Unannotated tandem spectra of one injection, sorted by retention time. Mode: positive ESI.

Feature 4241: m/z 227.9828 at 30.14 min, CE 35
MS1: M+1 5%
strong (>30%): 187.0597

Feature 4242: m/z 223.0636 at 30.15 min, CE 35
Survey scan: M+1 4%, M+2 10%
strong (>30%): 207.0657
medium (5-30%): 209.0159

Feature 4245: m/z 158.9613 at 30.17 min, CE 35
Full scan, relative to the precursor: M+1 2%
strong (>30%): 97.0665
medium (5-30%): 114.9831 117.0185 118.0072 129.1025

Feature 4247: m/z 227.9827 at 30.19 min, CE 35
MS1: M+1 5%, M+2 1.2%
strong (>30%): 186.9693

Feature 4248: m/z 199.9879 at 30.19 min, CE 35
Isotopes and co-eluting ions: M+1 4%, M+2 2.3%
strong (>30%): 158.9925

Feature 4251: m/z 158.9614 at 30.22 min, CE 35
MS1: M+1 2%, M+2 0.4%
strong (>30%): 97.0168
medium (5-30%): 114.9935 118.0792 129.0439
weak (<5%): 117.0864

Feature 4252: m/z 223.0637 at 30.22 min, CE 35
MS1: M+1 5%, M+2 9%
strong (>30%): 207.0587
medium (5-30%): 209.1119

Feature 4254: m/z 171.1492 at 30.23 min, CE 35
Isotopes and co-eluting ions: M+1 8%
strong (>30%): 72.0818 130.0894
medium (5-30%): 101.1015 113.0548 125.1342 129.1070 150.1219

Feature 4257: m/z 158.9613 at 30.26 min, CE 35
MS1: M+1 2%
strong (>30%): 97.0352
medium (5-30%): 114.9482 117.0620 118.1157 129.0507

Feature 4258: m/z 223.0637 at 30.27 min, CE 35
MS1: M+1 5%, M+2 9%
strong (>30%): 207.0968
medium (5-30%): 209.0732

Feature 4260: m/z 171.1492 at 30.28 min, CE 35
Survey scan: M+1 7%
strong (>30%): 130.1023 153.0898
medium (5-30%): 111.1531 113.0916 113.8771 129.0722 143.1581 161.7973
weak (<5%): 141.0580

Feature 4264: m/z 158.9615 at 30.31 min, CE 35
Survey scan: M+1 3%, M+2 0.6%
strong (>30%): 97.0269
medium (5-30%): 115.0171 116.9949 118.0336 129.1101

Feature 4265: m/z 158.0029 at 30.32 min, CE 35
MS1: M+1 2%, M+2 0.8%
strong (>30%): 117.0530
medium (5-30%): 107.0525

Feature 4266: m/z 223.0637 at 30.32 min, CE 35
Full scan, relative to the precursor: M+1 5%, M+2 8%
strong (>30%): 207.0674
medium (5-30%): 208.9997

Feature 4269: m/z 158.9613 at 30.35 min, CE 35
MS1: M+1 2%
strong (>30%): 97.0647
medium (5-30%): 114.9839 118.0065 129.0696
weak (<5%): 117.0626

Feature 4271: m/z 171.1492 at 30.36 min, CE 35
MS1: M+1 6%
strong (>30%): 130.1755 150.0741 153.1888
medium (5-30%): 82.9821 85.0278 97.1163 101.0211 111.0847 112.9902 126.1474 143.0177 158.8706 162.0344 162.8614
weak (<5%): 154.0570

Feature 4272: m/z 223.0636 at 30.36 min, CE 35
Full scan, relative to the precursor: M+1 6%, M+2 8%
strong (>30%): 207.0590
medium (5-30%): 209.0656

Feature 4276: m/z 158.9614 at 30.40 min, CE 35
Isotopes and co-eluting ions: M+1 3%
strong (>30%): 97.0417
medium (5-30%): 115.0193 117.0167 118.0025 129.0731

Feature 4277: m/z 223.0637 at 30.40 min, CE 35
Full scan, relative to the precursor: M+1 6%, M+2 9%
strong (>30%): 207.0417
medium (5-30%): 209.1011

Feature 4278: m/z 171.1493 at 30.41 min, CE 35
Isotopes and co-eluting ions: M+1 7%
strong (>30%): 89.1177
medium (5-30%): 72.0908 153.1412

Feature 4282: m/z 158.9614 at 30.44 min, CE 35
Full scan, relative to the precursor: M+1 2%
strong (>30%): 97.0488
medium (5-30%): 114.9347 117.0292 118.0338 129.0273

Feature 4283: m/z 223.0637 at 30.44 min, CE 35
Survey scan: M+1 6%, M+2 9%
strong (>30%): 207.0666
medium (5-30%): 209.0262

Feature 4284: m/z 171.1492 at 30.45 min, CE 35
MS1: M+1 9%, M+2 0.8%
strong (>30%): 89.1119
medium (5-30%): 130.1443

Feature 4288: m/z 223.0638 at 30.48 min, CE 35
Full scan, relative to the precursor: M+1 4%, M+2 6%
strong (>30%): 207.0891
medium (5-30%): 209.0410

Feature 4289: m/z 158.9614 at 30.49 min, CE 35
strong (>30%): 97.0222
medium (5-30%): 115.0819 118.0753 128.9689
weak (<5%): 117.0764

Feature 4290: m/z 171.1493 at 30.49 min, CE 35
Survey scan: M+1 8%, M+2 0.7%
strong (>30%): 130.1188 153.1124
medium (5-30%): 89.9641 124.9847 143.1483 150.0463
weak (<5%): 127.0156

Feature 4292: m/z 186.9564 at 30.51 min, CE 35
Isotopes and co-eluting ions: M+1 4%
strong (>30%): 145.9915
medium (5-30%): 97.0212 115.0396 124.9984 129.1678 143.0356 147.0733 163.9204
weak (<5%): 142.0430

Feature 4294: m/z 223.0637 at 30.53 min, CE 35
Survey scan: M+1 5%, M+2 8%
strong (>30%): 207.0897
medium (5-30%): 208.9548

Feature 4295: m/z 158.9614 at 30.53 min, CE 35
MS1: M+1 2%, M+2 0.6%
strong (>30%): 97.0580
medium (5-30%): 114.9286 118.0209 128.9844

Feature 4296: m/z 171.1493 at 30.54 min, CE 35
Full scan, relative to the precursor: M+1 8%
strong (>30%): 153.1284
medium (5-30%): 114.8562 138.8270 143.0747 148.1161 150.1577 151.0181 156.0238 159.9935

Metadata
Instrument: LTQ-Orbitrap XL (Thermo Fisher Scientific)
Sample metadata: blank injection
Study: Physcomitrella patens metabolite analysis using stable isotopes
